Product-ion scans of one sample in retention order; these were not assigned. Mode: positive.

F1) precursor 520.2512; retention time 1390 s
| m/e | int |
| ----- | ----- |
| 104.1055 | 25 |
| 121.0632 | 8 |
| 124.9987 | 5 |
| 133.0839 | 16 |
| 165.0872 | 5 |
| 179.0770 | 13 |
| 181.0926 | 5 |
| 182.0382 | 6 |
| 184.0702 | 100 |
| 185.0742 | 4 |
| 219.1706 | 4 |
| 225.0791 | 4 |
| 237.0002 | 4 |
| 238.7404 | 3 |
| 268.0729 | 4 |
| 355.0455 | 3 |
| 395.0331 | 4 |
| 395.3839 | 4 |
| 401.9232 | 4 |
| 413.1493 | 3 |
| 430.0367 | 5 |
| 431.0391 | 6 |

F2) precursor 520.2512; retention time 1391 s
| m/e | int |
| ----- | ----- |
| 398.1394 | 44 |
| 435.4777 | 27 |
| 459.2517 | 100 |
| 490.4192 | 45 |
| 502.3305 | 54 |
| 502.9400 | 39 |
| 504.2686 | 94 |

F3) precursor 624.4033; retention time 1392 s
| m/e | int |
| ----- | ----- |
| 185.0262 | 10 |
| 282.2313 | 7 |
| 355.1324 | 4 |
| 460.3958 | 13 |
| 461.0945 | 9 |
| 492.0046 | 9 |
| 494.5481 | 2 |
| 503.5089 | 4 |
| 539.5224 | 21 |
| 549.2687 | 3 |
| 568.3409 | 40 |
| 580.7394 | 6 |
| 595.2448 | 6 |
| 606.6216 | 26 |
| 611.5667 | 25 |
| 615.7955 | 13 |
| 619.0074 | 13 |
| 620.4714 | 9 |
| 624.4125 | 100 |

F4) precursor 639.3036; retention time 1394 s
| m/e | int |
| ----- | ----- |
| 147.1146 | 2 |
| 239.0432 | 1 |
| 337.0188 | 5 |
| 338.0221 | 5 |
| 339.0241 | 4 |
| 393.0808 | 6 |
| 394.0840 | 11 |
| 395.0858 | 10 |
| 470.1128 | 3 |
| 471.1172 | 4 |
| 525.1694 | 3 |
| 526.1754 | 18 |
| 527.1779 | 39 |
| 581.2375 | 1 |
| 582.2371 | 22 |
| 583.2398 | 100 |
| 639.3020 | 11 |

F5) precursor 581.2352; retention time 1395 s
| m/e | int |
| ----- | ----- |
| 147.1154 | 2 |
| 189.1617 | 1 |
| 219.1719 | 6 |
| 239.0442 | 3 |
| 295.1065 | 2 |
| 337.0201 | 11 |
| 338.0236 | 1 |
| 393.0825 | 24 |
| 394.0860 | 4 |
| 469.1127 | 10 |
| 470.1158 | 2 |
| 525.1739 | 63 |
| 526.1775 | 16 |
| 527.1819 | 1 |
| 581.2365 | 100 |

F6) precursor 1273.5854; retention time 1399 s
| m/e | int |
| ----- | ----- |
| 336.9275 | 1 |
| 469.1986 | 4 |
| 525.1688 | 13 |
| 581.2266 | 42 |
| 637.2878 | 100 |
| 638.1196 | 3 |

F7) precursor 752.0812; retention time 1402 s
| m/e | int |
| ----- | ----- |
| 106.8723 | 2 |
| 111.0432 | 3 |
| 114.0899 | 9 |
| 115.0740 | 56 |
| 123.1156 | 2 |
| 125.0583 | 5 |
| 143.0683 | 100 |
| 171.0630 | 20 |
| 184.0730 | 2 |
| 222.1831 | 5 |
| 284.1202 | 1 |
| 304.2591 | 18 |
| 341.6503 | 1 |
| 347.9004 | 1 |
| 467.0778 | 2 |
| 488.4484 | 1 |
| 488.4990 | 1 |
| 581.2226 | 3 |
| 605.0331 | 3 |
| 618.8610 | 2 |
| 634.5385 | 1 |
| 647.0388 | 7 |

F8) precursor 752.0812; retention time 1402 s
| m/e | int |
| ----- | ----- |
| 143.0499 | 1 |
| 171.0686 | 9 |
| 222.1143 | 4 |
| 248.2213 | 1 |
| 304.2745 | 19 |
| 424.2976 | 2 |
| 454.3970 | 1 |
| 509.3357 | 1 |
| 637.4235 | 4 |
| 653.6923 | 2 |
| 670.5907 | 1 |
| 693.2745 | 2 |
| 697.2587 | 5 |
| 716.5421 | 2 |
| 733.8584 | 5 |
| 735.0542 | 100 |
| 735.9950 | 4 |

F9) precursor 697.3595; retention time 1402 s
| m/e | int |
| ----- | ----- |
| 114.9383 | 4 |
| 117.1594 | 3 |
| 159.1207 | 3 |
| 277.3357 | 3 |
| 294.1663 | 4 |
| 314.1055 | 3 |
| 357.1752 | 3 |
| 358.9867 | 3 |
| 393.0817 | 6 |
| 411.2455 | 3 |
| 412.2670 | 3 |
| 487.7540 | 3 |
| 509.1280 | 4 |
| 523.1450 | 4 |
| 525.1723 | 14 |
| 526.1502 | 7 |
| 552.0634 | 3 |
| 560.0501 | 3 |
| 581.2341 | 100 |
| 637.2976 | 33 |
| 644.3019 | 3 |
| 659.2766 | 5 |

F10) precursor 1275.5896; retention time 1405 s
| m/e | int |
| ----- | ----- |
| 469.1461 | 4 |
| 525.3080 | 10 |
| 526.2200 | 7 |
| 527.2997 | 6 |
| 581.2761 | 27 |
| 582.3469 | 46 |
| 583.3311 | 17 |
| 584.1747 | 4 |
| 637.3519 | 57 |
| 638.3043 | 100 |
| 639.3324 | 41 |

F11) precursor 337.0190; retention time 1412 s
| m/e | int |
| ----- | ----- |
| 98.9831 | 4 |
| 129.0683 | 2 |
| 131.0839 | 1 |
| 133.0033 | 1 |
| 141.0681 | 9 |
| 151.0135 | 15 |
| 159.0784 | 6 |
| 163.0134 | 22 |
| 169.0738 | 3 |
| 175.0131 | 14 |
| 181.0236 | 4 |
| 187.0130 | 3 |
| 209.0335 | 1 |
| 211.0491 | 1 |
| 221.0332 | 1 |
| 227.0437 | 13 |
| 236.9681 | 1 |
| 239.0436 | 3 |
| 254.9784 | 3 |
| 257.0539 | 2 |
| 307.0093 | 1 |
| 337.0193 | 100 |

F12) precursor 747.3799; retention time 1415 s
| m/e | int |
| ----- | ----- |
| 183.9912 | 100 |
| 185.1633 | 23 |
| 228.0771 | 14 |
| 311.3592 | 16 |
| 403.3697 | 17 |
| 463.2633 | 26 |
| 465.2524 | 44 |
| 559.3891 | 26 |
| 585.2275 | 13 |
| 633.7434 | 19 |
| 638.2003 | 17 |
| 660.4512 | 19 |
| 661.3087 | 12 |
| 662.2640 | 39 |
| 676.4436 | 19 |
| 688.9366 | 22 |
| 694.2749 | 17 |
| 702.6283 | 20 |
| 704.6490 | 14 |
| 715.4750 | 15 |
| 724.3730 | 17 |
| 737.6794 | 26 |

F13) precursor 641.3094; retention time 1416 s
| m/e | int |
| ----- | ----- |
| 106.8696 | 5 |
| 152.1900 | 5 |
| 175.8669 | 5 |
| 209.0014 | 5 |
| 247.1608 | 5 |
| 328.1653 | 5 |
| 394.0894 | 7 |
| 396.0866 | 10 |
| 397.9829 | 5 |
| 528.1814 | 26 |
| 529.1830 | 37 |
| 562.0853 | 5 |
| 566.2103 | 5 |
| 584.2421 | 29 |
| 585.2446 | 100 |

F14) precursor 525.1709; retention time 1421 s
| m/e | int |
| ----- | ----- |
| 141.0684 | 1 |
| 159.0787 | 1 |
| 169.0741 | 1 |
| 184.0713 | 1 |
| 227.0442 | 2 |
| 239.0440 | 13 |
| 240.0474 | 1 |
| 283.1063 | 1 |
| 295.1064 | 2 |
| 313.1166 | 1 |
| 337.0200 | 6 |
| 338.0232 | 1 |
| 393.0825 | 2 |
| 413.0505 | 4 |
| 414.0541 | 1 |
| 469.1124 | 45 |
| 470.1155 | 10 |
| 471.1165 | 1 |
| 525.1737 | 100 |

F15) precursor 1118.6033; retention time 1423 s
| m/e | int |
| ----- | ----- |
| 421.1398 | 70 |
| 450.3773 | 36 |
| 694.3369 | 25 |
| 700.2426 | 43 |
| 738.5613 | 82 |
| 742.5081 | 73 |
| 755.5884 | 41 |
| 800.4349 | 96 |
| 836.5093 | 31 |
| 884.6246 | 24 |
| 940.6719 | 24 |
| 948.0918 | 42 |
| 963.8123 | 38 |
| 1001.5977 | 31 |
| 1033.2876 | 29 |
| 1072.7491 | 75 |
| 1075.1617 | 26 |
| 1076.3600 | 20 |
| 1081.7853 | 28 |
| 1088.9171 | 42 |
| 1101.5433 | 100 |
| 1111.9814 | 30 |

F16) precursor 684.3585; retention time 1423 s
| m/e | int |
| ----- | ----- |
| 149.0427 | 11 |
| 184.0708 | 3 |
| 221.0810 | 13 |
| 225.0394 | 10 |
| 239.0918 | 3 |
| 281.0464 | 3 |
| 285.0057 | 9 |
| 299.0590 | 5 |
| 341.0127 | 19 |
| 355.0650 | 13 |
| 359.0229 | 31 |
| 394.0843 | 4 |
| 429.0829 | 6 |
| 522.2623 | 3 |
| 526.1783 | 9 |
| 527.1783 | 18 |
| 569.3935 | 29 |
| 581.2372 | 4 |
| 582.2358 | 33 |
| 583.2392 | 100 |
| 638.3000 | 4 |
| 639.3011 | 40 |

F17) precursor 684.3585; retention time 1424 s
| m/e | int |
| ----- | ----- |
| 441.8694 | 29 |
| 522.2785 | 36 |
| 599.1689 | 45 |
| 612.2908 | 51 |
| 624.4390 | 21 |
| 640.1748 | 22 |
| 649.3215 | 68 |
| 652.9073 | 100 |
| 666.4966 | 31 |
| 680.1107 | 68 |
| 681.3159 | 69 |

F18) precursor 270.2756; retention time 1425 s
| m/e | int |
| ----- | ----- |
| 158.1517 | 24 |
| 229.9202 | 3 |
| 239.9156 | 1 |
| 270.2754 | 100 |

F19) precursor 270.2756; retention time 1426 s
| m/e | int |
| ----- | ----- |
| 102.0795 | 2 |
| 158.1180 | 100 |
| 159.0671 | 5 |
| 213.1621 | 2 |
| 225.1936 | 1 |
| 228.0964 | 3 |
| 252.2951 | 16 |
| 253.2320 | 8 |
| 254.1645 | 2 |

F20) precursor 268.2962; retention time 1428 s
| m/e | int |
| ----- | ----- |
| 109.0857 | 5 |
| 141.1302 | 5 |
| 149.0881 | 10 |
| 151.1049 | 4 |
| 153.0631 | 10 |
| 154.1154 | 3 |
| 156.1660 | 18 |
| 169.9877 | 4 |
| 185.0965 | 4 |
| 193.0346 | 5 |
| 194.1846 | 19 |
| 208.1273 | 18 |
| 208.9885 | 9 |
| 210.0964 | 3 |
| 211.0092 | 14 |
| 212.1072 | 9 |
| 222.2581 | 36 |
| 232.1747 | 5 |
| 250.2120 | 68 |
| 251.2364 | 100 |
| 252.2475 | 9 |

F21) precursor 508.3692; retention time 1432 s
| m/e | int |
| ----- | ----- |
| 104.0035 | 51 |
| 168.0536 | 4 |
| 184.0597 | 8 |
| 238.2209 | 4 |
| 367.3355 | 16 |
| 377.2715 | 4 |
| 421.3387 | 40 |
| 432.4438 | 5 |
| 447.3030 | 100 |
| 449.4301 | 6 |
| 450.1877 | 12 |
| 451.0002 | 10 |
| 452.3613 | 11 |
| 462.3042 | 7 |
| 463.9065 | 8 |
| 465.2300 | 11 |
| 466.3818 | 6 |
| 471.8258 | 6 |
| 472.8334 | 9 |
| 490.3896 | 67 |
| 491.3923 | 19 |
| 492.1399 | 4 |

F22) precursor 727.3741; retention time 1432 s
| m/e | int |
| ----- | ----- |
| 100.9444 | 6 |
| 115.8542 | 6 |
| 160.8625 | 6 |
| 191.1586 | 5 |
| 207.9595 | 7 |
| 228.8102 | 8 |
| 237.7405 | 7 |
| 243.8083 | 5 |
| 306.6814 | 6 |
| 323.9723 | 6 |
| 366.9833 | 5 |
| 369.1738 | 19 |
| 525.1509 | 17 |
| 557.1959 | 18 |
| 585.0799 | 6 |
| 605.2705 | 6 |
| 613.2582 | 72 |
| 652.1705 | 7 |
| 669.3209 | 100 |
| 688.9703 | 6 |
| 710.9745 | 7 |

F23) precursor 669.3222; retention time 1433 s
| m/e | int |
| ----- | ----- |
| 175.0132 | 1 |
| 181.0235 | 18 |
| 189.0281 | 2 |
| 227.0435 | 3 |
| 231.0747 | 1 |
| 239.0432 | 1 |
| 241.0588 | 1 |
| 245.0904 | 8 |
| 257.0537 | 1 |
| 283.1056 | 12 |
| 295.1055 | 1 |
| 297.1206 | 2 |
| 313.1157 | 31 |
| 327.1318 | 1 |
| 339.1677 | 3 |
| 353.1830 | 3 |
| 369.1777 | 100 |
| 383.1929 | 3 |
| 501.1368 | 4 |
| 557.1984 | 55 |
| 613.2601 | 94 |
| 669.3219 | 43 |

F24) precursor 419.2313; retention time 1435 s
| m/e | int |
| ----- | ----- |
| 117.0214 | 23 |
| 167.1301 | 1 |
| 181.1036 | 2 |
| 193.0475 | 15 |
| 219.0911 | 5 |
| 221.0661 | 43 |
| 245.0805 | 1 |
| 275.1417 | 1 |
| 297.1408 | 100 |
| 323.1876 | 2 |
| 341.1959 | 1 |
| 401.1175 | 5 |

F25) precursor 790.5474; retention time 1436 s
| m/e | int |
| ----- | ----- |
| 432.3918 | 2 |
| 577.7278 | 2 |
| 582.3629 | 2 |
| 588.6389 | 2 |
| 591.3759 | 8 |
| 602.8104 | 2 |
| 605.5394 | 100 |
| 606.4045 | 6 |
| 610.3075 | 2 |
| 669.3467 | 10 |
| 687.1631 | 3 |
| 692.9097 | 5 |
| 703.5018 | 3 |
| 715.2867 | 2 |
| 729.7074 | 5 |
| 731.5908 | 10 |
| 733.3894 | 4 |
| 734.1888 | 2 |
| 744.6996 | 5 |
| 755.6970 | 2 |
| 772.4230 | 5 |
| 773.5021 | 15 |

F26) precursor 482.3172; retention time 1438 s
| m/e | int |
| ----- | ----- |
| 104.0363 | 5 |
| 283.2361 | 1 |
| 341.2978 | 100 |
| 421.1775 | 3 |
| 422.1203 | 2 |
| 464.4200 | 18 |
| 465.3544 | 5 |

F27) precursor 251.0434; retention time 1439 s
| m/e | int |
| ----- | ----- |
| 99.1309 | 3 |
| 109.1115 | 4 |
| 117.0815 | 7 |
| 123.1355 | 6 |
| 140.8751 | 2 |
| 149.1412 | 5 |
| 151.1531 | 4 |
| 152.0915 | 3 |
| 163.1433 | 5 |
| 165.1653 | 5 |
| 167.1641 | 5 |
| 174.9576 | 22 |
| 179.0884 | 5 |
| 191.1288 | 9 |
| 193.1393 | 8 |
| 205.2205 | 8 |
| 209.0605 | 6 |
| 215.2393 | 10 |
| 220.9455 | 2 |
| 232.2611 | 4 |
| 233.1741 | 100 |
| 234.0476 | 2 |

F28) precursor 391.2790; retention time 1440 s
| m/e | int |
| ----- | ----- |
| 113.0647 | 7 |
| 135.0576 | 1 |
| 148.9390 | 28 |
| 167.0240 | 7 |
| 177.1259 | 1 |
| 195.0833 | 3 |
| 203.0869 | 1 |
| 225.2444 | 1 |
| 249.1431 | 1 |
| 251.0287 | 100 |
| 261.1344 | 6 |
| 263.0910 | 2 |
| 279.1422 | 27 |
| 321.1083 | 1 |
| 331.1709 | 4 |
| 335.1978 | 3 |
| 373.1983 | 10 |
| 374.3195 | 2 |

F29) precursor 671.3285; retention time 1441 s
| m/e | int |
| ----- | ----- |
| 181.0233 | 17 |
| 182.0268 | 4 |
| 183.0276 | 2 |
| 245.0903 | 5 |
| 246.0934 | 4 |
| 283.1056 | 7 |
| 284.1085 | 5 |
| 285.1107 | 3 |
| 313.1152 | 14 |
| 314.1190 | 16 |
| 315.1210 | 10 |
| 369.1771 | 31 |
| 370.1807 | 55 |
| 371.1833 | 47 |
| 384.1966 | 2 |
| 503.1425 | 3 |
| 557.1984 | 2 |
| 558.2007 | 21 |
| 559.2037 | 50 |
| 614.2631 | 22 |
| 615.2652 | 100 |
| 671.3272 | 52 |

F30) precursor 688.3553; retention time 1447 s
| m/e | int |
| ----- | ----- |
| 292.1732 | 23 |
| 335.3791 | 32 |
| 352.7080 | 25 |
| 367.2465 | 25 |
| 381.3886 | 29 |
| 383.1958 | 24 |
| 432.0710 | 42 |
| 437.8212 | 26 |
| 470.2117 | 22 |
| 498.1120 | 24 |
| 503.0624 | 27 |
| 526.3694 | 100 |
| 603.7708 | 29 |
| 626.9702 | 90 |
| 628.2659 | 57 |
| 629.1136 | 37 |
| 640.3429 | 24 |
| 656.3582 | 35 |
| 669.3660 | 50 |
| 670.4623 | 79 |
| 671.5110 | 69 |
| 679.0514 | 24 |

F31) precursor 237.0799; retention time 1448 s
| m/e | int |
| ----- | ----- |
| 116.9665 | 100 |
| 118.9821 | 1 |
| 134.9767 | 11 |
| 152.9870 | 3 |
| 195.0332 | 71 |
| 237.0807 | 2 |

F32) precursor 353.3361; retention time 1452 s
| m/e | int |
| ----- | ----- |
| 95.0843 | 36 |
| 97.0999 | 42 |
| 107.0840 | 5 |
| 109.0997 | 100 |
| 111.1154 | 46 |
| 121.0994 | 9 |
| 123.1152 | 74 |
| 125.1307 | 15 |
| 127.1100 | 16 |
| 135.1149 | 10 |
| 137.1305 | 47 |
| 149.1303 | 27 |
| 151.1459 | 55 |
| 163.1457 | 9 |
| 165.1614 | 15 |
| 177.1613 | 12 |
| 179.1768 | 9 |
| 191.1766 | 33 |
| 193.1923 | 12 |
| 207.2081 | 6 |
| 233.2231 | 7 |
| 275.2694 | 5 |

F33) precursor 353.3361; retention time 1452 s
| m/e | int |
| ----- | ----- |
| 95.0436 | 25 |
| 109.0910 | 51 |
| 111.1122 | 22 |
| 123.0812 | 42 |
| 137.0901 | 31 |
| 139.1292 | 10 |
| 149.1311 | 10 |
| 151.1132 | 63 |
| 165.1926 | 36 |
| 179.1394 | 13 |
| 191.1513 | 41 |
| 193.2323 | 74 |
| 207.2404 | 14 |
| 221.2125 | 13 |
| 233.2372 | 21 |
| 247.3112 | 10 |
| 275.2339 | 24 |
| 291.3465 | 12 |
| 293.2722 | 11 |
| 309.3152 | 17 |
| 317.3333 | 100 |
| 335.2382 | 56 |

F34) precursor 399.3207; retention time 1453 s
| m/e | int |
| ----- | ----- |
| 95.0844 | 9 |
| 97.0636 | 79 |
| 107.0842 | 6 |
| 109.0634 | 100 |
| 109.0998 | 14 |
| 119.0840 | 6 |
| 121.0996 | 9 |
| 123.0788 | 12 |
| 127.1100 | 9 |
| 133.0994 | 8 |
| 135.1150 | 10 |
| 147.1148 | 7 |
| 149.1305 | 7 |
| 159.1145 | 7 |
| 161.1305 | 6 |
| 173.1300 | 6 |
| 177.1248 | 6 |
| 199.0700 | 6 |
| 271.2017 | 7 |
| 309.2745 | 17 |
| 310.2784 | 9 |
| 381.3098 | 16 |

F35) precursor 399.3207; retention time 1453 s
| m/e | int |
| ----- | ----- |
| 109.0148 | 4 |
| 177.0440 | 4 |
| 199.0161 | 9 |
| 203.1803 | 4 |
| 217.0763 | 3 |
| 253.2102 | 3 |
| 255.1493 | 14 |
| 257.2177 | 4 |
| 269.1600 | 11 |
| 271.1616 | 18 |
| 273.2055 | 4 |
| 283.1881 | 5 |
| 285.2554 | 6 |
| 297.2238 | 4 |
| 299.1205 | 59 |
| 309.2076 | 5 |
| 310.2378 | 4 |
| 311.2513 | 4 |
| 313.2881 | 4 |
| 325.2929 | 5 |
| 363.2741 | 14 |
| 381.3371 | 100 |

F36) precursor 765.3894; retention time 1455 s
| m/e | int |
| ----- | ----- |
| 327.3237 | 10 |
| 499.5384 | 9 |
| 549.7186 | 10 |
| 580.7577 | 20 |
| 618.3488 | 9 |
| 625.3362 | 12 |
| 651.5450 | 13 |
| 667.0228 | 12 |
| 667.6608 | 100 |
| 669.3812 | 44 |
| 680.0897 | 24 |
| 702.8877 | 9 |
| 705.4099 | 38 |
| 707.2125 | 14 |
| 729.6290 | 18 |
| 730.5903 | 16 |
| 740.9338 | 11 |
| 746.7458 | 16 |
| 747.4232 | 45 |
| 748.2256 | 21 |
| 749.1779 | 10 |
| 756.9325 | 11 |

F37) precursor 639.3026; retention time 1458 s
| m/e | int |
| ----- | ----- |
| 147.1147 | 1 |
| 184.0707 | 1 |
| 337.0186 | 3 |
| 338.0217 | 3 |
| 339.0238 | 3 |
| 393.0804 | 5 |
| 394.0836 | 8 |
| 395.0856 | 8 |
| 470.1126 | 2 |
| 471.1161 | 2 |
| 525.1687 | 2 |
| 526.1747 | 15 |
| 527.1776 | 33 |
| 582.2367 | 22 |
| 583.2393 | 100 |
| 639.3019 | 15 |

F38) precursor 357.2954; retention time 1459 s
| m/e | int |
| ----- | ----- |
| 95.0842 | 6 |
| 97.1000 | 2 |
| 101.0583 | 8 |
| 109.0997 | 4 |
| 111.1149 | 1 |
| 115.0372 | 6 |
| 123.1151 | 2 |
| 137.1298 | 1 |
| 167.0827 | 1 |
| 227.9224 | 2 |
| 239.2332 | 5 |
| 255.1347 | 2 |
| 257.2439 | 3 |
| 267.9641 | 4 |
| 282.2720 | 1 |
| 287.0036 | 2 |
| 296.2905 | 6 |
| 301.1179 | 1 |
| 309.2729 | 2 |
| 316.8533 | 16 |
| 326.8495 | 3 |
| 357.2946 | 100 |

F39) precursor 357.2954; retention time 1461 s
| m/e | int |
| ----- | ----- |
| 101.0673 | 12 |
| 113.0545 | 10 |
| 115.0426 | 31 |
| 133.0119 | 17 |
| 203.0840 | 6 |
| 215.1763 | 12 |
| 219.1241 | 7 |
| 225.1562 | 7 |
| 227.2613 | 15 |
| 239.1984 | 9 |
| 241.2299 | 8 |
| 245.1529 | 100 |
| 251.1581 | 6 |
| 257.2122 | 15 |
| 265.2841 | 7 |
| 269.1246 | 10 |
| 297.3665 | 12 |
| 301.2442 | 7 |
| 309.2963 | 36 |
| 312.9879 | 6 |
| 339.2911 | 43 |
| 340.2794 | 10 |

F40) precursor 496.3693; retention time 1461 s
| m/e | int |
| ----- | ----- |
| 104.1056 | 100 |
| 124.9980 | 9 |
| 133.0839 | 1 |
| 167.9773 | 4 |
| 184.0705 | 48 |
| 313.2689 | 1 |
| 435.2180 | 8 |
| 496.3687 | 12 |

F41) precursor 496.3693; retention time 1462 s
| m/e | int |
| ----- | ----- |
| 168.0086 | 8 |
| 184.1301 | 28 |
| 283.2879 | 20 |
| 293.1741 | 2 |
| 338.2899 | 3 |
| 341.3576 | 4 |
| 353.2396 | 3 |
| 364.0920 | 8 |
| 366.3332 | 2 |
| 392.6527 | 2 |
| 435.2399 | 60 |
| 436.2803 | 11 |
| 437.2635 | 7 |
| 438.3856 | 4 |
| 440.2537 | 6 |
| 451.3325 | 3 |
| 460.3132 | 3 |
| 461.3626 | 3 |
| 478.3574 | 87 |
| 479.4006 | 100 |
| 487.3217 | 6 |
| 487.9306 | 4 |

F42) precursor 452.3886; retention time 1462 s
| m/e | int |
| ----- | ----- |
| 133.0841 | 1 |
| 142.0242 | 1 |
| 155.0083 | 4 |
| 258.2747 | 1 |
| 280.2961 | 100 |
| 298.3062 | 52 |
| 378.2715 | 12 |
| 434.2969 | 33 |

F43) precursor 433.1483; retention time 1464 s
| m/e | int |
| ----- | ----- |
| 98.9829 | 100 |
| 147.1141 | 2 |
| 208.9499 | 25 |
| 210.9469 | 33 |
| 212.9432 | 3 |
| 229.0968 | 1 |
| 244.9935 | 11 |
| 320.9153 | 6 |
| 321.0241 | 18 |
| 322.9117 | 5 |
| 377.0863 | 54 |
| 433.1475 | 59 |

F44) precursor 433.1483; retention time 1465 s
| m/e | int |
| ----- | ----- |
| 208.8895 | 2 |
| 210.8530 | 4 |
| 318.8599 | 7 |
| 320.8803 | 37 |
| 322.8603 | 28 |
| 377.0483 | 100 |
| 415.2847 | 3 |

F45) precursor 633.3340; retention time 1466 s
| m/e | int |
| ----- | ----- |
| 169.1645 | 30 |
| 249.2500 | 29 |
| 265.2564 | 19 |
| 293.3123 | 24 |
| 305.9438 | 30 |
| 323.1909 | 24 |
| 353.1930 | 23 |
| 433.2093 | 64 |
| 489.3154 | 18 |
| 497.3717 | 30 |
| 521.1753 | 24 |
| 526.0522 | 21 |
| 548.3092 | 100 |
| 558.9618 | 22 |
| 559.9395 | 27 |
| 572.1712 | 20 |
| 573.2751 | 31 |
| 577.2974 | 84 |
| 591.4173 | 28 |
| 601.2167 | 59 |
| 615.3646 | 89 |
| 616.7073 | 18 |

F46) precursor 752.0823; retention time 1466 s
| m/e | int |
| ----- | ----- |
| 115.0738 | 54 |
| 133.0845 | 10 |
| 143.0682 | 100 |
| 171.0626 | 18 |
| 184.0703 | 23 |
| 215.1241 | 8 |
| 277.2088 | 7 |
| 283.2591 | 17 |
| 339.9362 | 5 |
| 393.2177 | 7 |
| 421.2154 | 8 |
| 493.2311 | 5 |
| 526.2767 | 8 |
| 562.2426 | 31 |
| 582.7407 | 5 |
| 583.1792 | 5 |
| 593.3146 | 11 |
| 634.6165 | 5 |
| 639.2357 | 16 |
| 640.2417 | 7 |
| 647.0330 | 6 |
| 728.1189 | 5 |

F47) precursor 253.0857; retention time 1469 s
| m/e | int |
| ----- | ----- |
| 95.0843 | 13 |
| 98.9829 | 6 |
| 108.9250 | 89 |
| 109.0998 | 13 |
| 116.9664 | 62 |
| 123.1150 | 12 |
| 126.9354 | 11 |
| 132.9610 | 24 |
| 149.1298 | 5 |
| 150.9535 | 14 |
| 150.9722 | 5 |
| 168.9814 | 100 |
| 192.9995 | 14 |
| 195.0328 | 37 |
| 207.2072 | 7 |
| 211.0272 | 7 |
| 217.1918 | 6 |
| 229.9198 | 43 |
| 235.1277 | 18 |
| 235.1614 | 8 |
| 235.2008 | 9 |
| 239.9153 | 12 |

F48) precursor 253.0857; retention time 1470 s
| m/e | int |
| ----- | ----- |
| 59.0700 | 47 |
| 81.0972 | 4 |
| 130.9849 | 3 |
| 143.1125 | 3 |
| 151.1075 | 11 |
| 155.1061 | 5 |
| 165.1150 | 4 |
| 169.0976 | 11 |
| 175.0217 | 10 |
| 177.0586 | 12 |
| 183.1264 | 4 |
| 193.0733 | 43 |
| 194.9989 | 99 |
| 196.1467 | 6 |
| 197.1273 | 7 |
| 207.1606 | 15 |
| 209.1169 | 6 |
| 210.9835 | 100 |
| 217.1849 | 22 |
| 225.1957 | 5 |
| 235.1771 | 100 |
| 236.2092 | 5 |

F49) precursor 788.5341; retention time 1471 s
| m/e | int |
| ----- | ----- |
| 184.0422 | 36 |
| 469.3322 | 12 |
| 493.4894 | 13 |
| 522.2328 | 12 |
| 538.4196 | 9 |
| 588.3069 | 7 |
| 603.6173 | 100 |
| 630.5924 | 11 |
| 647.4949 | 12 |
| 685.2085 | 80 |
| 690.4786 | 33 |
| 691.6479 | 7 |
| 701.3479 | 14 |
| 703.2609 | 7 |
| 705.9078 | 12 |
| 716.2544 | 7 |
| 729.2839 | 24 |
| 730.2572 | 18 |
| 760.6405 | 10 |
| 770.1633 | 18 |
| 770.7729 | 28 |
| 771.8635 | 15 |

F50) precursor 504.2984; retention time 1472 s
| m/e | int |
| ----- | ----- |
| 120.9644 | 4 |
| 145.9957 | 2 |
| 164.0061 | 2 |
| 176.9898 | 1 |
| 194.9999 | 3 |
| 341.3004 | 12 |
| 381.2920 | 2 |
| 443.2467 | 14 |
| 461.2571 | 100 |
| 504.2974 | 6 |

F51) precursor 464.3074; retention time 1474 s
| m/e | int |
| ----- | ----- |
| 95.0843 | 4 |
| 97.0995 | 3 |
| 98.9825 | 3 |
| 109.0997 | 5 |
| 123.1148 | 2 |
| 142.0244 | 2 |
| 155.0081 | 47 |
| 171.1352 | 12 |
| 224.9753 | 29 |
| 267.2640 | 7 |
| 292.2953 | 100 |
| 310.3056 | 63 |
| 341.2999 | 5 |
| 343.3038 | 2 |
| 390.2708 | 11 |
| 391.0594 | 2 |
| 421.2651 | 4 |
| 446.2959 | 23 |
| 447.1253 | 3 |
| 461.1864 | 3 |
| 462.1833 | 3 |
| 464.3026 | 32 |

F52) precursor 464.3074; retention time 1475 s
| m/e | int |
| ----- | ----- |
| 171.1257 | 2 |
| 173.0327 | 2 |
| 292.2574 | 3 |
| 310.2707 | 31 |
| 402.4541 | 1 |
| 404.1837 | 2 |
| 421.3621 | 35 |
| 446.3027 | 100 |
| 447.3232 | 12 |

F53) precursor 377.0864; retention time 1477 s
| m/e | int |
| ----- | ----- |
| 117.0082 | 6 |
| 135.0185 | 2 |
| 141.0677 | 4 |
| 147.0184 | 9 |
| 159.0778 | 3 |
| 165.0288 | 3 |
| 169.0733 | 2 |
| 175.0127 | 12 |
| 227.0432 | 4 |
| 231.0741 | 1 |
| 239.0427 | 7 |
| 243.0739 | 2 |
| 244.9939 | 3 |
| 283.1069 | 1 |
| 321.0238 | 100 |
| 377.0857 | 62 |

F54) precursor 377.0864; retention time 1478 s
| m/e | int |
| ----- | ----- |
| 111.1048 | 2 |
| 177.1665 | 2 |
| 195.1040 | 6 |
| 209.0979 | 3 |
| 216.9478 | 2 |
| 221.1057 | 2 |
| 249.2814 | 1 |
| 251.1173 | 3 |
| 251.8780 | 3 |
| 261.2212 | 3 |
| 266.8884 | 1 |
| 268.2892 | 2 |
| 283.1927 | 2 |
| 293.3496 | 2 |
| 298.3436 | 1 |
| 311.2713 | 2 |
| 315.2537 | 2 |
| 321.0107 | 100 |
| 331.2940 | 2 |
| 346.3213 | 5 |
| 347.2368 | 2 |
| 359.1470 | 24 |

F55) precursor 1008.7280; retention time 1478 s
| m/e | int |
| ----- | ----- |
| 97.0994 | 3 |
| 117.0895 | 7 |
| 131.0681 | 3 |
| 133.0841 | 35 |
| 167.9774 | 15 |
| 175.0945 | 2 |
| 177.1097 | 8 |
| 212.2397 | 2 |
| 290.9744 | 2 |
| 308.0177 | 2 |
| 336.1710 | 2 |
| 461.2614 | 2 |
| 465.2277 | 62 |
| 466.2301 | 47 |
| 526.2797 | 95 |
| 527.2830 | 100 |
| 566.2153 | 2 |
| 588.2211 | 9 |
| 589.2271 | 12 |
| 730.5037 | 2 |
| 885.4729 | 2 |
| 886.4750 | 19 |

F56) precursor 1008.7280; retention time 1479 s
| m/e | int |
| ----- | ----- |
| 265.2086 | 4 |
| 313.3613 | 3 |
| 357.4196 | 4 |
| 465.3927 | 13 |
| 466.2463 | 5 |
| 526.2942 | 94 |
| 527.3203 | 100 |
| 588.3254 | 3 |
| 649.4352 | 3 |
| 650.0372 | 2 |
| 681.1968 | 4 |
| 767.4985 | 4 |
| 886.6473 | 7 |
| 903.8027 | 3 |
| 923.3331 | 3 |
| 947.0104 | 4 |
| 947.7000 | 37 |
| 948.8466 | 6 |
| 990.7788 | 19 |
| 991.7389 | 93 |
| 992.6111 | 3 |
| 1008.7167 | 4 |

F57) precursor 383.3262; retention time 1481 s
| m/e | int |
| ----- | ----- |
| 109.0815 | 3 |
| 127.0873 | 7 |
| 135.1244 | 4 |
| 161.0555 | 5 |
| 189.1445 | 6 |
| 201.1665 | 5 |
| 203.2140 | 6 |
| 215.1263 | 6 |
| 227.1769 | 4 |
| 231.2488 | 4 |
| 243.1505 | 5 |
| 247.2012 | 3 |
| 255.2189 | 10 |
| 257.2365 | 5 |
| 269.3037 | 3 |
| 271.3175 | 6 |
| 273.2271 | 5 |
| 281.2319 | 3 |
| 297.3450 | 6 |
| 301.2456 | 8 |
| 355.3876 | 17 |
| 365.3028 | 100 |

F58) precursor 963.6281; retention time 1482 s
| m/e | int |
| ----- | ----- |
| 341.2687 | 12 |
| 421.4599 | 2 |
| 464.3632 | 22 |
| 482.3161 | 100 |
| 483.4410 | 2 |
| 707.5525 | 1 |
| 841.4779 | 2 |
| 878.9037 | 1 |
| 902.6980 | 2 |
| 903.6755 | 1 |
| 919.4204 | 1 |
| 936.4039 | 1 |
| 945.6730 | 4 |
| 958.6880 | 2 |

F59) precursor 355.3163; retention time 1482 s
| m/e | int |
| ----- | ----- |
| 95.0844 | 5 |
| 97.1000 | 4 |
| 103.0739 | 10 |
| 104.0771 | 3 |
| 109.0997 | 47 |
| 135.1144 | 3 |
| 147.1146 | 2 |
| 161.1301 | 2 |
| 245.2234 | 2 |
| 266.9953 | 15 |
| 268.9776 | 3 |
| 285.0056 | 100 |
| 286.0053 | 4 |
| 295.1903 | 12 |
| 307.2765 | 3 |
| 309.2932 | 9 |
| 313.2000 | 10 |
| 320.2973 | 3 |
| 325.2882 | 17 |
| 337.2881 | 24 |
| 339.0337 | 2 |
| 355.3134 | 39 |

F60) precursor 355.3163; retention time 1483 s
| m/e | int |
| ----- | ----- |
| 103.0860 | 3 |
| 104.0907 | 3 |
| 109.0783 | 67 |
| 123.1576 | 3 |
| 127.0728 | 35 |
| 135.0838 | 3 |
| 161.1057 | 4 |
| 199.1229 | 2 |
| 215.2434 | 3 |
| 255.2339 | 5 |
| 257.2821 | 4 |
| 266.9846 | 43 |
| 281.1521 | 3 |
| 295.2149 | 26 |
| 296.2973 | 6 |
| 299.2480 | 5 |
| 302.3524 | 3 |
| 314.3509 | 3 |
| 319.2192 | 3 |
| 325.3652 | 23 |
| 337.2835 | 100 |
| 338.2842 | 12 |

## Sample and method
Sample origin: Homo sapiens
Mass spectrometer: LTQ Orbitrap Velos
Sample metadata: time: 12 h; treatment: mock infection; method: lipidomics LC-MS/MS, positive mode, C18 column, LTQ Orbitrap Velos; extract: MPLEx chloroform/methanol, organic phase (lipids); material: cultured lung cells, lipid extract; strain: Calu-3
Title: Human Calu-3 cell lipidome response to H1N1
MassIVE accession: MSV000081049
